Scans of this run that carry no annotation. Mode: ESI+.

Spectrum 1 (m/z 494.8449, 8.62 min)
133.0854 8; 144.0760 5; 166.0873 3; 177.1091 5; 333.1880 6; 413.3221 100; 414.3253 23; 415.3291 6; 472.3015 4

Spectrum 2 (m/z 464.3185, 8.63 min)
124.0771 13; 133.0869 77; 144.0752 37; 166.0894 17; 177.1110 56; 221.1334 13; 289.1592 38; 331.1732 17; 333.1882 100; 334.1867 15; 375.2007 20; 377.2146 67; 378.2172 21; 385.2572 18; 399.2751 21; 413.2854 19; 419.2236 16; 421.2350 20

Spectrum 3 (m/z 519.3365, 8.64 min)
177.1122 4; 516.2600 3; 516.8172 8; 517.2580 2; 517.3699 31; 519.3293 100

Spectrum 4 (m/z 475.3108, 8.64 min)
133.0845 3; 144.0759 2; 166.0873 1; 177.1120 1; 207.0560 1; 233.0713 1; 285.1433 1; 289.1592 1; 311.2919 1; 333.1870 2; 377.2153 1; 419.2221 1; 437.2379 1; 472.2954 6; 472.7970 5; 473.3047 3; 473.3442 5; 475.3070 100

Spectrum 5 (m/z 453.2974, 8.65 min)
133.0853 2; 144.0741 1; 163.0260 1; 177.1087 1; 189.0416 2; 221.1418 1; 233.0692 2; 251.0782 2; 262.1282 1; 277.0964 1; 333.1859 2; 377.2121 2; 428.2768 1; 450.2825 7; 450.7847 10; 451.2823 3; 451.7860 1; 453.2935 100

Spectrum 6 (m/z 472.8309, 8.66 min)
133.0858 100; 135.1024 44; 144.0761 57; 166.0870 48; 177.1116 72; 189.0433 39; 227.1009 34; 233.0694 70; 240.1110 32; 251.0801 45; 277.0908 39; 311.2915 51; 333.1909 70; 365.1477 32; 377.2158 35; 378.2243 54; 381.1913 31; 471.2411 46

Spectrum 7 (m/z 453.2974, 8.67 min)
133.0856 3; 177.1099 4; 189.0414 1; 221.1363 1; 233.0687 4; 277.0938 3; 284.1417 1; 287.1513 1; 333.1868 2; 365.1475 1; 377.2170 2; 428.7814 2; 437.2417 2; 450.2820 8; 450.7870 9; 451.2910 6; 451.7890 1; 453.2943 100

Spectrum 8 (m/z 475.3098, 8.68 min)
133.0856 3; 144.0777 4; 177.1102 5; 188.1070 4; 311.2938 10; 450.7944 5; 472.3060 6; 472.7974 4; 473.3479 32; 475.3064 100

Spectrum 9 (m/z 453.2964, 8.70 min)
177.1101 9; 450.2849 18; 450.7840 12; 451.2874 5; 453.2934 100

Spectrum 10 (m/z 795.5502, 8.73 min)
177.1123 1; 406.2594 1; 428.2662 1; 795.5463 100

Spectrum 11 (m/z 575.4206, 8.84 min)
575.4182 100

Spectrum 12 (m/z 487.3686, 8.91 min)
487.2968 1; 487.3649 100; 487.7722 1

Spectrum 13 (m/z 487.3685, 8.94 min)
487.3645 100; 487.7706 1

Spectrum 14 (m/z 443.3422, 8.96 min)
443.3382 100

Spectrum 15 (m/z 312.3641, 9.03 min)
311.2546 23; 312.2566 6; 312.3618 100

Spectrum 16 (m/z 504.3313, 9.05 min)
133.0856 3; 144.0756 2; 177.1098 3; 221.1393 2; 233.0670 2; 251.0808 2; 277.0948 1; 333.1910 4; 377.2155 3; 419.2301 1; 457.3055 1; 459.2914 2; 481.2675 2; 501.3189 6; 501.8238 8; 502.3197 3; 502.8270 1; 504.3281 100

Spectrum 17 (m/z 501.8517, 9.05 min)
117.0904 22; 131.0671 25; 133.0847 100; 144.0756 54; 177.1120 76; 188.0988 23; 233.0665 26; 277.0872 24; 289.1648 22; 321.1162 20; 333.1863 47; 377.2125 42; 419.2130 26; 457.3033 24; 481.2566 21

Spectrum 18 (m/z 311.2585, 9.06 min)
311.2541 100

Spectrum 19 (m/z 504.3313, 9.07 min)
133.0872 3; 144.0758 5; 177.1129 4; 233.0701 2; 289.1572 3; 333.1892 4; 375.1924 2; 378.2142 2; 501.3159 7; 501.3733 4; 501.8309 5; 502.3091 3; 504.3263 100

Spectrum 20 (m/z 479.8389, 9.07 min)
133.0856 100; 144.0761 60; 166.0891 53; 177.1112 83; 189.0423 30; 221.1369 32; 233.0666 55; 240.1099 22; 277.0965 26; 283.1814 22; 289.1615 31; 333.1881 93; 377.2132 45; 421.2392 20; 437.2331 24; 453.1971 19; 457.2989 23; 457.7922 29

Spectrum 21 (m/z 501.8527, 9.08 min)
133.0856 84; 144.0778 33; 166.0894 39; 177.1108 100; 233.0716 32; 289.1626 28; 333.1887 35; 377.2125 29; 481.2650 26; 499.3627 35

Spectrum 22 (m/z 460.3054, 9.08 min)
133.0869 7; 144.0764 3; 145.0137 2; 177.1100 4; 233.0685 3; 251.0813 3; 324.3233 7; 325.3271 2; 331.1693 2; 333.1855 3; 415.2780 2; 436.2938 2; 457.2889 8; 457.3469 4; 457.7939 9; 458.2939 5; 458.7973 3; 460.3016 100

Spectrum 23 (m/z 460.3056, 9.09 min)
133.0851 3; 189.0429 2; 233.0654 2; 240.1147 2; 277.0954 1; 324.3233 4; 325.3315 1; 333.1945 3; 334.1880 2; 393.2117 1; 435.7823 1; 437.2402 2; 457.2978 8; 457.3528 2; 457.7951 9; 458.2942 4; 458.7914 2; 460.3033 100

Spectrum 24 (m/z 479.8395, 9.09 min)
133.0856 100; 144.0779 37; 166.0902 43; 177.1098 95; 207.0569 36; 217.1055 45; 233.0713 30; 277.0930 28; 283.1737 53; 289.1658 35; 333.1877 65; 377.2194 35; 378.2253 35; 421.2462 24; 435.2008 29; 437.2407 23; 457.3047 25

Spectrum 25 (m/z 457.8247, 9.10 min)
133.0831 54; 144.0771 45; 177.1100 34; 189.0463 41; 196.0822 42; 233.0692 62; 251.0780 47; 277.0957 43; 289.1662 36; 309.2787 38; 321.1278 33; 324.3235 74; 325.3239 34; 333.1867 53; 377.2173 93; 435.2821 100; 435.7816 42; 437.2342 58

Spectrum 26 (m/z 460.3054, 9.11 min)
133.0853 2; 144.0771 3; 166.0871 2; 177.1116 3; 189.0409 2; 218.0984 2; 321.1151 2; 324.3268 5; 333.1894 4; 377.2238 3; 435.2756 3; 457.2943 10; 457.3517 4; 457.7947 9; 458.2986 3; 458.3504 3; 458.8001 2; 460.3017 100

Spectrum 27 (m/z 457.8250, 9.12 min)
133.0855 100; 152.0609 47; 166.0926 47; 177.1130 36; 233.0674 53; 251.0808 43; 277.0976 74; 281.1929 28; 309.2760 30; 324.3280 85; 359.1838 26; 377.2126 58; 413.2831 32; 435.7816 39

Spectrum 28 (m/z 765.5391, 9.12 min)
133.0856 2; 765.5357 100

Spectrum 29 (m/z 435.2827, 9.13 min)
133.0852 6; 163.0273 6; 177.1140 5; 189.0447 6; 205.0947 5; 207.0535 6; 218.0980 6; 233.0685 16; 251.0777 11; 259.0890 6; 262.1249 6; 277.0972 13; 293.1415 6; 321.1261 9; 365.1453 7; 413.2700 14; 413.7639 9; 435.2794 100

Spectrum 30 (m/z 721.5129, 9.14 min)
721.5092 100

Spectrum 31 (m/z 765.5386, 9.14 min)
765.5352 100

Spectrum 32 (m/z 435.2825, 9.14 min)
183.0767 9; 189.0422 19; 205.0908 9; 207.0558 12; 233.0685 25; 234.0764 7; 251.0853 8; 277.0952 18; 281.1895 9; 303.1130 11; 321.1208 9; 337.1703 7; 365.1467 10; 391.2599 8; 413.2688 17; 413.7705 14; 435.2792 100

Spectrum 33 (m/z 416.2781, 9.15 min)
233.0709 50; 277.0965 27; 391.2476 41; 413.2672 67; 413.7693 81; 414.2709 76; 414.7718 26; 416.2764 100

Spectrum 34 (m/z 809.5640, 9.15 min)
809.5602 100

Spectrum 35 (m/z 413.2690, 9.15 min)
145.0180 8; 183.0763 5; 189.0434 15; 196.0858 5; 207.0528 9; 218.0979 6; 227.1026 6; 233.0697 20; 240.1108 5; 249.1167 5; 251.0802 14; 277.0965 15; 311.2932 22; 321.1189 6; 391.2558 9; 391.7538 8; 392.7520 6; 413.2664 100

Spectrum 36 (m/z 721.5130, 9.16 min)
721.2885 1; 721.5096 100

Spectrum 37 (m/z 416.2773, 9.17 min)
189.0429 36; 233.0725 32; 303.1083 36; 331.2157 32; 391.7513 25; 413.2708 39; 413.7705 100; 414.2677 49; 416.2796 48

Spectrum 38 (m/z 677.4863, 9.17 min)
677.4836 100

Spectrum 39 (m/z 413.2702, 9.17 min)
145.0140 11; 189.0410 10; 205.0924 7; 207.0518 11; 227.1073 6; 233.0706 26; 277.0959 17; 278.0991 5; 311.2960 17; 312.3001 7; 315.1574 10; 321.1134 5; 365.1455 9; 391.2516 15; 391.7590 10; 409.1746 7; 413.2650 100

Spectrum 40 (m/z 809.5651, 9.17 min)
413.7624 2; 809.5612 100

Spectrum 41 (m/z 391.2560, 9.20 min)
145.0182 9; 161.0620 15; 163.0273 7; 189.0430 19; 205.0864 7; 207.0517 19; 227.0992 10; 233.0706 27; 251.0798 16; 259.0858 10; 271.1291 7; 277.0970 18; 278.0984 7; 293.1430 10; 303.1105 8; 321.1232 19; 369.2383 13; 391.2534 100

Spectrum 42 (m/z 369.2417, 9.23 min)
145.0166 9; 161.0647 6; 163.0260 5; 183.0789 13; 189.0425 23; 205.0914 8; 207.0528 10; 227.1030 12; 233.0695 29; 251.0786 13; 271.1302 6; 277.0955 15; 311.2927 36; 312.2955 6; 321.1257 9; 347.2251 12; 365.1527 9; 369.2401 100

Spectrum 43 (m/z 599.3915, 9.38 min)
215.1261 4; 311.2889 8; 471.3174 4; 561.3661 4; 596.3746 5; 596.8828 4; 597.3823 3; 599.3890 100

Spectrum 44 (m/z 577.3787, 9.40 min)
133.0851 3; 177.1126 8; 259.1799 3; 398.2635 5; 574.3892 4; 574.8683 5; 575.4091 9; 577.3757 100

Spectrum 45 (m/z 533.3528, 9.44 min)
133.0860 3; 144.0765 2; 166.0911 2; 177.1129 4; 188.1063 2; 210.1139 1; 333.1851 1; 334.1903 1; 354.2382 2; 354.7388 1; 377.2152 2; 419.2316 1; 525.2882 1; 530.3434 3; 530.8451 5; 531.3852 2; 531.8477 1; 533.3511 100

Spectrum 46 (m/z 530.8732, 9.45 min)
133.0865 90; 144.0775 64; 166.0891 93; 177.1134 100; 199.0899 23; 210.1143 22; 218.0997 23; 309.1944 26; 331.1788 22; 333.1902 72; 377.2149 54; 378.2062 25; 413.2889 23; 419.2318 40; 457.3151 28; 471.3347 24; 481.2633 25; 525.2955 36

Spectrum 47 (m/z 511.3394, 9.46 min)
102.0674 2; 133.0851 4; 144.0763 4; 166.0868 2; 177.1147 2; 233.0664 2; 289.1615 1; 333.1942 2; 377.2158 2; 421.2402 2; 443.2957 3; 463.2553 2; 486.8065 2; 508.3282 8; 508.8305 10; 509.3320 3; 509.8390 5; 511.3372 100

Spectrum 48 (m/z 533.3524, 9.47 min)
133.0883 3; 144.0789 4; 177.1098 4; 354.2327 4; 530.3474 6; 530.8335 6; 531.3872 13; 533.3506 100

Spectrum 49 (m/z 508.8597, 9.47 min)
133.0864 100; 144.0766 59; 163.0328 31; 177.1127 85; 188.1045 35; 196.0833 33; 221.1391 47; 233.0726 56; 265.1717 42; 277.0960 29; 289.1649 34; 333.1879 82; 377.2124 89; 391.1946 40; 421.2426 31; 427.3017 34; 486.3047 34

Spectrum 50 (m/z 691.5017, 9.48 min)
691.4991 100

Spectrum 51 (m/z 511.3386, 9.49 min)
133.0858 2; 134.0880 2; 144.0757 4; 166.0844 2; 177.1124 3; 188.0992 2; 333.1801 3; 377.2156 2; 437.2370 2; 463.2530 2; 481.2525 2; 508.3235 5; 508.8360 4; 509.3311 3; 511.3344 100

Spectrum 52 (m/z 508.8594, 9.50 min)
133.0857 57; 144.0749 91; 177.1102 73; 188.1018 64; 221.1366 97; 289.1620 45; 333.1905 78; 375.1968 44; 481.2516 100

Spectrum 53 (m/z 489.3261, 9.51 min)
131.0699 1; 133.0853 3; 144.0758 3; 177.1122 3; 189.0463 2; 233.0673 2; 240.1099 1; 288.2004 1; 289.1591 1; 331.1870 1; 333.1873 2; 377.2145 2; 419.2240 1; 481.2569 3; 486.3107 5; 486.8128 6; 487.3600 4; 489.3208 100

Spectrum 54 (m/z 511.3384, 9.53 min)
133.0886 6; 177.1096 5; 377.2180 7; 508.8246 5; 511.3345 100

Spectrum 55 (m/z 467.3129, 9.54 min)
133.0865 2; 144.0764 2; 177.1117 2; 189.0461 2; 196.0825 2; 233.0689 2; 277.0944 2; 289.1558 1; 303.1082 2; 333.1892 2; 377.2159 2; 441.3299 1; 443.2878 1; 464.3009 7; 464.8047 4; 465.3020 2; 465.8040 1; 467.3090 100

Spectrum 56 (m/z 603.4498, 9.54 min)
603.4446 100

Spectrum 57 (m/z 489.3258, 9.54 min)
133.0852 6; 144.0781 2; 177.1121 4; 289.1639 4; 377.2142 3; 441.3161 2; 481.2583 2; 486.3138 4; 486.8148 9; 487.3572 10; 489.3232 100

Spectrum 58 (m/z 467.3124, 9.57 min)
133.0852 6; 144.0755 3; 177.1104 3; 196.0856 3; 289.1606 4; 377.2086 4; 437.2325 3; 442.7702 2; 464.2937 9; 464.8059 8; 465.3019 7; 467.3069 100

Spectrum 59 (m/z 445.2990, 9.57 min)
133.0835 7; 161.0610 5; 163.0221 6; 177.1133 8; 189.0396 9; 207.0552 5; 233.0697 9; 251.0812 5; 321.1213 6; 420.2734 9; 420.7690 8; 442.2865 21; 442.7899 29; 443.2903 11; 443.3343 19; 445.2938 100

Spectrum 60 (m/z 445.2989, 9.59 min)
133.0897 29; 207.0488 23; 233.0706 50; 251.0784 26; 277.0885 37; 420.2671 30; 442.2825 56; 442.7860 100; 443.3017 38; 443.3276 40

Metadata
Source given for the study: Homo sapiens
MS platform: maXis
Run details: material: child mattress dust
Dataset: Mattress Dust
Tags: asthma
Repository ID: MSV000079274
